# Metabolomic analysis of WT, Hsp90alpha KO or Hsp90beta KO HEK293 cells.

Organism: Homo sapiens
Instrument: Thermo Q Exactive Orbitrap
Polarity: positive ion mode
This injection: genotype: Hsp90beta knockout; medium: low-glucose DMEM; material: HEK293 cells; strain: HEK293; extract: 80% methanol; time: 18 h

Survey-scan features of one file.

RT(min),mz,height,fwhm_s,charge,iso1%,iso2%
7.53,337.056,2.9e5,11,1,13,10
7.53,151.058,2.6e5,14,-,-,-
7.53,359.038,2.5e5,14,-,-,-
7.53,270.058,2.0e5,18,1,9,-
7.53,151.055,1.3e5,14,-,-,-
7.53,486.107,9.1e4,9,1,26,-
7.53,250.051,8.6e4,15,-,-,-
7.53,530.071,5.7e4,11,-,-,-
7.53,508.089,5.3e4,9,-,-,-
7.53,201.123,5.3e4,34,-,-,-
7.53,563.128,5.2e4,11,-,-,-
7.53,492.111,3.5e4,9,-,-,-
7.53,164.143,3.5e4,44,-,-,-
7.53,129.066,3.4e4,49,-,-,-
7.53,152.047,3.2e4,43,-,-,-
7.53,188.176,2.9e4,50,-,-,-
7.53,196.018,2.8e4,16,-,-,-
7.55,150.065,2.6e5,15,-,-,-
7.55,289.053,2.2e5,16,1,12,-
7.55,232.049,2.2e5,20,1,12,-
7.55,311.034,1.5e5,23,-,-,-
7.55,254.030,1.2e5,25,-,-,-
7.55,343.060,1.0e5,13,1,18,-
7.55,148.043,5.5e4,14,-,-,-
7.55,264.149,5.1e4,35,-,-,-
7.55,167.081,4.6e4,60,-,-,-
7.55,235.080,3.9e4,18,-,-,-
7.55,295.057,3.4e4,20,-,-,-
7.55,441.040,3.2e4,18,-,-,-
7.55,124.059,2.9e4,86,-,-,-
7.55,183.024,2.8e4,29,-,-,-
7.57,221.092,9.3e4,14,-,-,-
7.57,270.008,5.8e4,25,-,-,-
7.57,150.047,4.2e4,11,-,-,-
7.57,432.074,4.1e4,10,-,-,-
7.57,140.107,2.9e4,48,-,-,-
7.59,234.015,4.1e4,25,-,-,-
7.59,349.073,3.7e4,11,-,-,-
7.59,314.009,3.6e4,28,-,-,-
7.59,336.033,3.3e4,25,-,-,-
